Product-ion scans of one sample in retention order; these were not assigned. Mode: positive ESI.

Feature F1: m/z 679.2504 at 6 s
mass/charge;Abund
243.1019;3
337.1037;53
338.1055;12
339.1126;2
365.1342;100
366.1384;35
367.1389;2

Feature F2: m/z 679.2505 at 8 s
mass/charge;Abund
337.1042;47
337.2786;2
338.1059;8
339.1158;2
365.1347;100
366.1391;19
367.1419;3

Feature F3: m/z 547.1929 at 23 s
mass/charge;Abund
233.0768;15
337.1041;100
338.1065;14
365.1286;3

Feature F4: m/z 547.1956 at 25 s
mass/charge;Abund
233.0776;13
337.1034;100
338.1070;16
339.1075;5

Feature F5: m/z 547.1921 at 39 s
mass/charge;Abund
233.0776;12
337.1025;100
338.1046;15
339.1060;2

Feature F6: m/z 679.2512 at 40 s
mass/charge;Abund
163.0749;1
164.0787;1
243.0986;2
337.1042;47
338.1033;7
339.1051;1
365.1341;100
366.1388;20
367.1450;3

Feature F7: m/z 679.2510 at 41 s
mass/charge;Abund
243.0995;1
337.1033;50
338.1101;7
365.1351;100
366.1372;21
367.1370;3

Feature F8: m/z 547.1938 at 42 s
mass/charge;Abund
233.0771;15
337.1020;100
338.1053;18
339.1090;5

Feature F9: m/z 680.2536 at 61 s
mass/charge;Abund
337.1034;42
338.1039;7
339.1144;1
365.1343;100
365.2239;1
366.1379;17
367.1429;3

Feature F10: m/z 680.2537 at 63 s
mass/charge;Abund
337.1018;49
338.1032;8
339.1087;2
365.1347;100
366.1389;20
367.1475;3
368.1451;1
511.5791;1

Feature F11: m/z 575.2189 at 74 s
mass/charge;Abund
261.1082;37
262.1192;17
328.9586;9
337.1033;96
338.1108;24
339.1013;12
365.1358;100
366.1365;31
368.9439;9
399.0686;10

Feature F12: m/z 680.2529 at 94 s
mass/charge;Abund
105.0350;1
243.0940;1
254.9022;1
337.1043;45
337.1734;1
338.1102;9
364.8121;1
365.1342;100
366.1387;14
367.1365;4

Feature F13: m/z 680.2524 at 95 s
mass/charge;Abund
157.0819;1
243.0974;1
337.1048;49
338.1071;9
339.1079;1
365.1339;100
366.0790;1
366.1397;18
367.1372;3
448.9213;1

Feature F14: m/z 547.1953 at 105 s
mass/charge;Abund
125.0228;3
216.9185;3
233.0778;13
233.1107;2
234.0902;2
240.0785;3
337.1030;100
338.1068;21
390.0429;3
402.9629;2

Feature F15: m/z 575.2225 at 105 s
mass/charge;Abund
261.1089;26
337.1035;52
338.1084;25
339.1045;6
365.1352;100
365.1840;10
366.1375;32
387.0491;7
402.9179;8
533.8622;7

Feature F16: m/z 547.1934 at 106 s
mass/charge;Abund
183.0282;3
217.0713;3
233.0505;3
233.0755;16
334.7927;3
337.1042;100
337.2181;3
338.1075;21
339.1036;3
399.0833;3

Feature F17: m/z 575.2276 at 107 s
mass/charge;Abund
261.1094;41
337.1018;68
338.1071;15
365.1347;100
366.1379;31
393.1180;8
398.9511;8
450.0321;8
484.1451;7
519.1599;8

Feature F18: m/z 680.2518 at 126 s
mass/charge;Abund
183.0997;1
243.1048;2
318.8536;1
337.1042;52
338.1069;6
339.1132;4
365.1338;100
366.1359;22
367.1395;3
481.9248;1

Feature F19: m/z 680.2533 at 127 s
mass/charge;Abund
243.0944;2
337.1043;55
338.1101;18
339.1118;2
365.1334;100
366.1380;26
367.1372;8
384.8582;2
480.9299;1
606.0276;2

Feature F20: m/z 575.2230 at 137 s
mass/charge;Abund
183.0988;12
207.1009;6
233.0508;8
261.1100;33
314.8768;7
337.1003;78
338.1102;17
365.1327;100
366.1342;13
416.0544;7

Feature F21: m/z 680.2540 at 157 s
mass/charge;Abund
337.1027;56
338.1096;13
365.1341;100
365.2632;1
366.1382;21
367.1375;3

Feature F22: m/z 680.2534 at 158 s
mass/charge;Abund
337.1035;63
338.1072;13
339.1132;3
365.1342;100
366.1385;20
367.1373;3
368.1497;1
463.2280;1

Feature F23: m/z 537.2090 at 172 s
mass/charge;Abund
113.0777;3
216.0771;3
223.0934;10
224.0957;5
225.1106;10
337.1026;100
338.1068;29
349.0476;4
386.6857;3
437.1121;4

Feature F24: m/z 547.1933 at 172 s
mass/charge;Abund
197.0220;3
233.0751;11
234.0859;3
255.0754;3
313.0200;3
337.1033;100
338.1093;28
339.1154;3
365.1402;6
394.1177;3

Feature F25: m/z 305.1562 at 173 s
mass/charge;Abund
81.0372;6
116.9652;5
131.0333;5
138.0639;5
151.0384;13
151.1165;7
207.0931;6
217.0766;6
221.0674;6
305.1534;100

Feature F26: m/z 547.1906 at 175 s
mass/charge;Abund
191.0689;2
215.0718;2
233.0766;11
257.9808;2
313.0529;3
337.1037;100
338.1069;12
339.1111;4
340.1030;2
347.0073;2

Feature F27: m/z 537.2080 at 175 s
mass/charge;Abund
139.0398;6
185.0810;8
213.0056;5
223.1007;6
225.1107;8
303.0858;16
337.1035;100
338.1097;7
339.1086;8
365.1369;17

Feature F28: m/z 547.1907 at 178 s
mass/charge;Abund
123.0790;4
233.0765;15
253.0922;3
279.0584;3
304.1671;3
337.1035;100
338.1107;26
365.1365;4
403.2061;3
407.0471;3

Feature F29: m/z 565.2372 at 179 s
mass/charge;Abund
212.0753;2
251.0907;3
251.1248;100
251.2465;2
252.1286;10
253.1367;2
261.1017;2
337.1017;15
338.1143;4
365.1319;9

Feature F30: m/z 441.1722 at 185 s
mass/charge;Abund
172.0688;11
185.0338;7
233.0780;18
241.1450;7
279.1197;8
289.1084;8
304.0691;7
367.1184;7
438.2400;8
441.1686;100

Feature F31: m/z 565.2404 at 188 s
mass/charge;Abund
181.0486;15
225.1055;5
251.1258;100
252.1307;12
253.1398;7
270.0479;6
337.0981;23
338.1019;7
365.1303;9
421.3918;6

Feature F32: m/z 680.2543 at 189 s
mass/charge;Abund
243.0986;1
337.1035;44
338.1067;11
339.1098;2
365.1342;100
365.2378;1
366.1387;23
367.1436;3

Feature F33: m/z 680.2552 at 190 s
mass/charge;Abund
243.0943;1
337.1032;48
338.1065;11
339.0994;2
365.1341;100
366.1378;20
367.1418;3

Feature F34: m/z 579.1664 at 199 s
mass/charge;Abund
207.0997;13
261.1107;10
265.1400;19
267.1230;11
267.1581;55
337.1046;100
338.1018;16
365.1382;22
366.1345;11
579.1653;39

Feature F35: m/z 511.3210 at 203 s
mass/charge;Abund
171.0167;5
207.1001;11
237.0930;6
251.1024;8
253.0868;6
265.1410;19
267.1549;100
268.1602;10
277.1249;23
479.2452;20

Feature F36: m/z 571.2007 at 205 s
mass/charge;Abund
140.0455;5
167.0758;4
181.0488;100
182.0526;8
249.0957;4
325.0836;5
337.1047;8
338.1199;4
365.1357;7
569.3139;46

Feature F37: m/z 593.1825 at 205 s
mass/charge;Abund
221.0767;8
250.0807;13
251.0879;8
281.1330;27
337.1037;41
338.1082;16
365.0734;7
365.1396;18
366.1347;7
593.1827;100

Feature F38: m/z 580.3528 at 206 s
mass/charge;Abund
87.0436;7
167.0713;7
207.0958;6
265.1050;9
265.1424;21
267.1500;22
337.1028;100
338.1039;30
365.1379;6
387.1457;8

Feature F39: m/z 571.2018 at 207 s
mass/charge;Abund
149.0567;3
181.0517;8
182.0584;4
233.0796;4
245.0600;2
267.1562;2
283.0899;2
337.0985;10
365.1336;5
569.3125;100

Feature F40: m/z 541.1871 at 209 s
mass/charge;Abund
235.0948;16
249.1130;21
295.1501;21
296.1491;15
337.1012;22
397.1631;17
479.1870;22
481.2708;16
539.2657;100
541.1790;31

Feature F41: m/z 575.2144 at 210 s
mass/charge;Abund
181.0467;15
233.0777;21
251.1144;12
261.1052;19
265.1377;15
337.1062;85
338.1019;19
365.1326;100
366.1371;23
575.2106;82

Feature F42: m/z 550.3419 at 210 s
mass/charge;Abund
133.0848;11
181.0475;9
205.0851;7
206.0544;6
233.0800;9
249.1145;8
323.1475;12
337.1037;100
338.1053;29
365.1243;9

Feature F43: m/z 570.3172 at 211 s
mass/charge;Abund
181.0479;5
205.0837;5
219.0994;4
233.1174;2
249.1111;78
250.1128;10
251.1257;7
337.1118;3
353.1891;2
570.3167;100

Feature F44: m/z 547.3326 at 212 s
mass/charge;Abund
133.0874;5
181.0457;12
233.0768;16
237.1089;4
265.1365;4
310.0899;3
337.1034;100
338.1060;23
365.1408;6
440.1804;3

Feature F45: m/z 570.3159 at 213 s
mass/charge;Abund
181.0448;8
189.0960;6
219.0974;5
237.1119;7
249.1113;100
250.1184;16
251.1269;8
337.1006;17
338.1150;5
570.3215;50

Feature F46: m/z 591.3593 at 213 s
mass/charge;Abund
137.0624;12
149.0573;11
163.0732;21
251.1259;15
279.1199;13
281.1353;11
307.1514;18
337.1018;36
365.1346;100
366.1324;31

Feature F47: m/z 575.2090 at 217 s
mass/charge;Abund
249.1124;6
250.1171;3
251.1173;4
261.1082;7
267.1561;4
301.1336;3
337.1071;7
338.1075;4
365.1341;12
575.2046;100

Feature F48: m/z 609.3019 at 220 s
mass/charge;Abund
181.0492;3
249.1137;2
267.1563;100
268.1576;23
269.1615;3
293.1323;4
337.1000;5
365.1376;20
366.1461;5
367.1618;3

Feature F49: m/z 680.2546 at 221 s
mass/charge;Abund
109.0280;1
181.0516;4
243.0989;1
337.1035;54
338.1063;11
339.1029;4
365.1343;100
366.1374;20
367.1420;1
367.2063;2

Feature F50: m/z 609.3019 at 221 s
mass/charge;Abund
181.0440;6
205.0784;3
267.1562;100
268.1588;14
293.1333;17
295.1461;4
337.0998;15
365.1341;20
366.1486;4
489.1353;4

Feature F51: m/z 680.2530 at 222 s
mass/charge;Abund
137.0638;1
177.1101;1
181.0493;2
243.0973;1
337.1025;43
338.1072;12
339.1022;1
365.1344;100
366.1374;20
367.1440;4

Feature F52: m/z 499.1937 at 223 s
mass/charge;Abund
123.0423;15
140.0457;18
167.0708;13
181.0485;100
217.0670;10
227.0654;10
267.1570;11
325.0875;12
337.1023;17
499.1946;64

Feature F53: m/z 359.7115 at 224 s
mass/charge;Abund
89.0612;8
105.0335;78
106.0627;6
163.0762;100
164.0778;11
177.1049;6
181.0520;27
215.0226;30
256.0490;7
337.1777;7

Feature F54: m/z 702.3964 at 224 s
mass/charge;Abund
163.0719;27
164.0814;9
180.0982;7
235.0663;7
265.1328;11
337.1078;10
365.1339;26
448.7699;8
449.1517;7
702.4000;100

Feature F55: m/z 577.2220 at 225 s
mass/charge;Abund
234.0889;7
261.1079;17
263.1258;12
265.1407;30
267.1554;7
337.1041;42
338.1046;9
365.1340;33
366.1403;9
577.2250;100

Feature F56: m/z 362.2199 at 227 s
mass/charge;Abund
105.0331;61
106.0389;6
133.0849;5
139.1108;6
163.0752;100
164.0776;10
181.0532;6
215.0243;4
227.0527;6
307.0455;4

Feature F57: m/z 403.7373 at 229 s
mass/charge;Abund
89.0605;70
133.0861;100
167.0715;61
177.1128;52
247.0965;85
279.1003;54
315.0702;46
330.1091;70
368.1219;48
383.1516;92

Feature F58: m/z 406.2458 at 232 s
mass/charge;Abund
87.0439;13
89.0603;20
105.0340;18
181.0515;12
187.0759;12
203.0730;12
272.1496;100
273.1512;17
279.1487;12
404.1913;12

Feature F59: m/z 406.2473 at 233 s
mass/charge;Abund
89.0604;5
133.0857;7
167.0666;5
177.1114;4
181.0489;12
231.1017;5
233.0815;6
272.1502;100
273.1513;20
289.1009;5

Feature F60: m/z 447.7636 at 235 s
mass/charge;Abund
133.0864;92
177.1118;100
191.0813;12
218.1014;13
233.0783;22
263.0819;14
322.1102;13
445.1883;27
445.2211;16
446.2256;12

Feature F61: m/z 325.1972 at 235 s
mass/charge;Abund
98.9719;10
105.0310;12
135.0447;14
149.0345;9
154.9690;9
167.0688;15
183.0788;11
215.0907;9
243.0388;9
325.1941;100

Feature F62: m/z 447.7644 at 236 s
mass/charge;Abund
89.0538;18
133.0855;100
146.0932;20
177.1117;55
221.1304;17
233.0785;22
261.1088;32
263.0775;26
267.1569;17
445.2296;17

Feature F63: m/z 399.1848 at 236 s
mass/charge;Abund
191.0775;12
193.0708;10
211.0905;69
229.0907;100
230.0958;20
231.0896;12
247.1012;62
248.1027;10
249.0996;15
381.1731;10

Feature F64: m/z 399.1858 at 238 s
mass/charge;Abund
193.0697;14
211.0899;65
229.0909;100
230.0938;14
231.0886;11
247.1009;54
248.1034;18
249.0974;16
381.1836;18
399.1830;11

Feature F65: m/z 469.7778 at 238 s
mass/charge;Abund
89.0603;30
133.0853;100
166.0959;12
177.1116;67
210.1175;17
221.1383;16
239.1467;12
265.1649;12
283.1760;35
467.2570;10

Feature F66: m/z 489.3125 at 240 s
mass/charge;Abund
89.0604;29
102.0669;13
133.0848;100
177.1123;57
178.1168;11
221.1393;31
283.1722;16
309.1891;10
327.2032;11
471.7571;11

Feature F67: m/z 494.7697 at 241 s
mass/charge;Abund
107.0517;10
108.0547;7
133.0850;14
177.1114;13
281.1483;12
283.1675;10
337.1036;7
491.2675;10
491.7562;10
494.7716;100

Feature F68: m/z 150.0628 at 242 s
mass/charge;Abund
77.0391;49
98.9713;5
105.0347;100
106.0378;22
107.0393;5
133.0139;3
134.9405;3
135.1052;4

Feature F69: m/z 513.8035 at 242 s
mass/charge;Abund
89.0604;35
133.0856;100
144.0770;21
177.1115;77
178.1139;16
181.0471;19
221.1374;28
233.0764;87
283.1750;31
305.1314;25

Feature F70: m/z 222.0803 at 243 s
mass/charge;Abund
105.0335;41
119.0332;7
147.0509;5
149.0594;10
163.0238;18
181.0348;19
199.0449;100
200.0461;28
201.0413;13
207.0493;12

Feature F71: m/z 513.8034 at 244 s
mass/charge;Abund
133.0887;62
177.1104;51
230.0703;24
233.0767;100
265.0162;20
283.0286;28
300.9920;36
303.1166;29
305.1336;24
305.1618;21

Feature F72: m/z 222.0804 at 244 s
mass/charge;Abund
105.0335;58
149.0592;12
163.0242;11
165.0629;7
181.0342;26
182.0364;11
199.0443;100
200.0466;17
201.0426;18
207.0482;11

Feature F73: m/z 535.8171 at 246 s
mass/charge;Abund
89.0603;25
133.0855;100
177.1114;71
199.1234;26
221.1372;23
233.0775;38
283.1759;24
323.1357;32
323.1801;21
325.1904;30

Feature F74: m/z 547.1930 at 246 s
mass/charge;Abund
133.0872;1
181.0500;2
233.0773;16
234.0797;1
335.1830;4
337.1029;100
337.1573;2
337.1995;1
338.1070;17
339.1082;3

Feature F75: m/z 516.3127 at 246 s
mass/charge;Abund
133.0878;42
151.0381;23
185.0767;22
233.0762;88
234.0768;22
285.0633;27
295.0865;22
305.1387;100
307.1515;69
309.1314;24

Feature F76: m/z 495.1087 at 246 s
mass/charge;Abund
151.0389;36
160.9900;20
179.0015;27
197.0094;18
215.0226;55
233.0327;12
249.0420;21
267.0524;62
285.0624;100
303.0293;21

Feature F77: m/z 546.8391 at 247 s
mass/charge;Abund
133.0856;3
177.1125;2
233.0779;11
234.0785;1
335.1766;1
337.1034;100
338.1063;20
339.1057;2
545.2878;1

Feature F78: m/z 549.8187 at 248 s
mass/charge;Abund
133.0850;3
177.1095;1
233.0783;10
234.0779;2
337.1031;100
337.1553;1
338.1068;32
339.1129;3

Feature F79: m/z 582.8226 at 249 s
mass/charge;Abund
133.0853;38
177.1091;21
221.1333;12
265.1656;16
267.1524;15
337.1050;31
338.1058;28
579.3216;18
579.8129;11
582.8210;100

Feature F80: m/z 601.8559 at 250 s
mass/charge;Abund
89.0608;22
133.0853;100
144.0782;10
177.1114;73
188.1016;19
221.1373;28
239.1496;11
283.1758;25
337.1037;12
365.1334;17

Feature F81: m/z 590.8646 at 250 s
mass/charge;Abund
89.0619;22
133.0869;100
177.1105;85
221.1401;14
277.1062;22
283.1707;15
337.1025;54
338.1145;15
365.1389;27
589.3137;16

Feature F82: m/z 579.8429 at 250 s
mass/charge;Abund
133.0857;45
177.1107;17
221.1364;19
239.1479;12
263.0875;23
267.1603;16
337.1042;100
338.1070;16
365.1391;16
366.1339;31

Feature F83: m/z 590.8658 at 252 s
mass/charge;Abund
133.0852;36
177.1110;22
181.0512;14
277.1046;100
278.1070;13
337.1031;41
338.1096;10
365.1345;53
366.1368;10
589.3128;14

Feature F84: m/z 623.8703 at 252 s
mass/charge;Abund
89.0599;15
133.0870;100
177.1129;67
188.1025;18
199.1240;19
221.1364;41
265.1611;15
327.1971;15
365.1378;13
622.0336;16

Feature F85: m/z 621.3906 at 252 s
mass/charge;Abund
89.0618;20
131.0713;17
133.0856;100
177.1106;64
188.1017;18
221.1371;37
277.1040;77
283.1758;21
337.1040;14
365.1348;28

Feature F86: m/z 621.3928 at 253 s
mass/charge;Abund
89.0584;14
133.0857;34
177.1110;28
188.1057;9
221.1381;22
277.1016;100
278.1054;12
337.1019;27
338.1036;9
365.1335;18

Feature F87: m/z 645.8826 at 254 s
mass/charge;Abund
89.0612;25
133.0851;100
144.0777;19
149.0590;27
166.0895;16
177.1110;50
188.1043;17
221.1368;19
283.1722;16
337.1039;28

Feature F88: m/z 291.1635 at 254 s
mass/charge;Abund
157.0698;10
175.0813;17
191.0589;9
193.0921;100
194.0923;21
195.0891;10
209.0706;7
231.1055;6
273.1537;6
274.1552;6

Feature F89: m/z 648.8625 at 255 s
mass/charge;Abund
149.0589;4
166.0886;1
177.1096;1
188.1003;1
283.1754;1
335.1850;2
337.1037;100
338.1078;13
637.3721;2
648.8672;4

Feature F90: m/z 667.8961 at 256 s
mass/charge;Abund
87.0433;15
133.0864;100
177.1102;63
221.1375;27
254.1389;20
283.1734;16
353.1912;16
365.1360;16
657.4028;14
667.8911;15

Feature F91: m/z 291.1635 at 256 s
mass/charge;Abund
157.0695;10
175.0811;35
193.0907;100
194.0934;28
195.0892;24
209.0705;36
227.0756;10
231.1026;9
255.1433;7
273.1539;12

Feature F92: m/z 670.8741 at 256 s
mass/charge;Abund
133.0863;10
177.1135;16
181.0493;100
188.1038;7
199.0585;12
287.1249;7
325.0904;8
343.1036;10
667.8788;7
670.8747;20

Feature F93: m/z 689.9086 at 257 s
mass/charge;Abund
89.0615;20
131.0709;21
133.0859;100
177.1122;70
221.1314;32
254.1463;18
283.1728;37
365.1394;28
373.1291;34
689.9003;42

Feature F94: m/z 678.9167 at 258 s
mass/charge;Abund
133.0857;2
181.0512;3
337.1043;57
338.1131;4
363.1675;1
365.1356;100
365.1897;3
366.1380;14
367.1424;3
367.1758;2

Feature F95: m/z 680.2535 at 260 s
mass/charge;Abund
151.0763;1
337.1044;46
337.1974;2
338.1043;8
339.1122;2
365.1341;100
365.1862;4
366.1369;22
367.1420;3
367.2180;2

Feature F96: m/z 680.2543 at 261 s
mass/charge;Abund
335.1821;1
337.1033;46
337.1998;2
338.1073;6
339.1159;2
365.1349;100
365.1914;3
366.1372;21
367.1385;4
367.2040;1

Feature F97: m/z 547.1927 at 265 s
mass/charge;Abund
89.0577;2
133.0848;2
149.0647;1
233.0801;13
335.1496;2
335.1839;4
337.1031;100
338.1056;17
339.1106;2
382.1763;1

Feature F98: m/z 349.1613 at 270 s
mass/charge;Abund
107.0439;30
123.0791;30
125.0614;32
145.0291;39
165.1262;39
197.0124;72
215.0238;49
233.0626;45
333.2078;49
349.1575;100

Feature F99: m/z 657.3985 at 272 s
mass/charge;Abund
107.0493;5
133.0864;5
173.0750;4
181.0494;100
182.0558;13
199.0594;8
255.0572;4
325.0908;12
337.1051;4
437.2170;5

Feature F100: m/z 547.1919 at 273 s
mass/charge;Abund
149.0595;1
233.0769;11
234.0767;1
335.1832;3
337.1025;100
337.1959;1
338.1060;20
339.1125;3
413.0382;1

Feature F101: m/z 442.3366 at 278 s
mass/charge;Abund
105.0732;11
149.0613;11
149.1296;10
199.0962;11
215.0611;11
233.0763;100
234.0818;27
319.0545;10
349.2144;12
385.1981;15

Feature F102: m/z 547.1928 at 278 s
mass/charge;Abund
191.1017;1
212.9323;1
233.0777;22
234.0811;2
261.0982;1
335.1782;2
337.1025;100
338.1103;17
339.1152;1
378.0891;1

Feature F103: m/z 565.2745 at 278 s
mass/charge;Abund
133.0843;2
184.0732;2
233.0819;3
249.1449;3
251.1216;2
251.1584;13
337.0580;2
337.1030;100
338.1057;27
339.1113;5

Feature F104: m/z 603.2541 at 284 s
mass/charge;Abund
243.1022;1
261.1097;21
262.1137;3
323.0656;1
363.1731;1
365.0757;1
365.1350;100
366.1383;22
367.1458;2
383.1462;1

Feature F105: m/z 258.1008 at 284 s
mass/charge;Abund
105.0338;100
106.0350;9
109.1013;4
123.0473;4
160.9910;5
163.0744;23
164.0787;18
202.0145;4
215.0211;16
216.0240;5

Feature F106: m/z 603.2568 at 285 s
mass/charge;Abund
131.0854;2
261.1078;21
262.1096;4
265.1468;2
289.1444;2
291.1580;2
337.1028;5
365.1341;100
365.2693;2
366.1411;17

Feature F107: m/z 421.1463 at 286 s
mass/charge;Abund
165.1312;4
199.1529;3
212.0563;4
219.0959;4
227.1160;3
233.0705;4
236.1358;3
249.0991;4
419.2361;5
421.1484;100

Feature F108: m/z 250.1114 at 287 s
mass/charge;Abund
105.0343;50
135.0507;9
163.0266;10
181.0343;20
199.0440;100
200.0448;26
203.0534;23
221.0646;28
239.0744;48
240.0798;18

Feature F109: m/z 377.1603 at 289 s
mass/charge;Abund
105.0336;21
197.0116;6
209.0676;5
215.0214;16
249.1011;5
258.1002;100
259.1023;6
277.0731;5
295.0832;16
313.0949;22

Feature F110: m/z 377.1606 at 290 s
mass/charge;Abund
105.0330;17
163.0759;5
178.9991;4
191.0585;7
197.0109;10
209.0808;6
215.0222;20
258.1017;100
295.0874;6
313.0963;24

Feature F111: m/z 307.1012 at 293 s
mass/charge;Abund
105.0320;37
160.9877;8
177.1017;8
181.0320;13
183.0418;9
199.0452;100
215.0218;20
221.0607;12
237.0627;8
239.0721;12

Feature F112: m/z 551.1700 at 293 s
mass/charge;Abund
160.9881;15
179.0006;21
197.0099;30
215.0213;64
261.1078;15
295.0845;69
313.0502;31
313.0947;100
331.0612;71
333.0585;20

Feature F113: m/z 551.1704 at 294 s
mass/charge;Abund
179.0014;22
197.0109;32
215.0216;73
255.0520;24
295.0844;88
313.0544;20
313.0931;100
331.0604;91
332.0638;19
333.0538;24

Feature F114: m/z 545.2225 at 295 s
mass/charge;Abund
163.0763;12
221.0654;13
239.0734;34
258.1017;7
261.1078;16
279.1060;30
307.1004;100
307.1514;11
308.1055;26
309.0958;19

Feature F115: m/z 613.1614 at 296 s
mass/charge;Abund
261.1005;11
271.0152;13
277.0745;13
313.0911;14
375.0416;43
375.1784;13
375.2091;35
377.1773;10
393.0522;100
394.0532;22

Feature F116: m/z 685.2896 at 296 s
mass/charge;Abund
215.0224;16
295.0855;18
313.0970;27
353.2271;68
354.2322;22
445.2352;18
447.1675;76
448.1664;18
465.1798;100
466.1840;26

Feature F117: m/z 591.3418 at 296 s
mass/charge;Abund
261.1087;100
262.1135;13
271.1376;8
335.2047;10
353.2258;90
354.2304;21
355.2117;6
355.2391;6
371.2257;27
372.2352;6

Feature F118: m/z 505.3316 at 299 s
mass/charge;Abund
197.0074;5
215.0226;11
261.1089;33
262.1062;5
263.0831;4
263.1149;6
265.1392;10
267.1557;47
268.1555;12
505.3333;100

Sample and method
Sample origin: Homo sapiens
MS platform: maXis
Study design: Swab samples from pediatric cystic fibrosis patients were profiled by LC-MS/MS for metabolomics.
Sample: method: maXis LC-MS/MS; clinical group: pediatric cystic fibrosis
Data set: Pediatric CF samples
MassIVE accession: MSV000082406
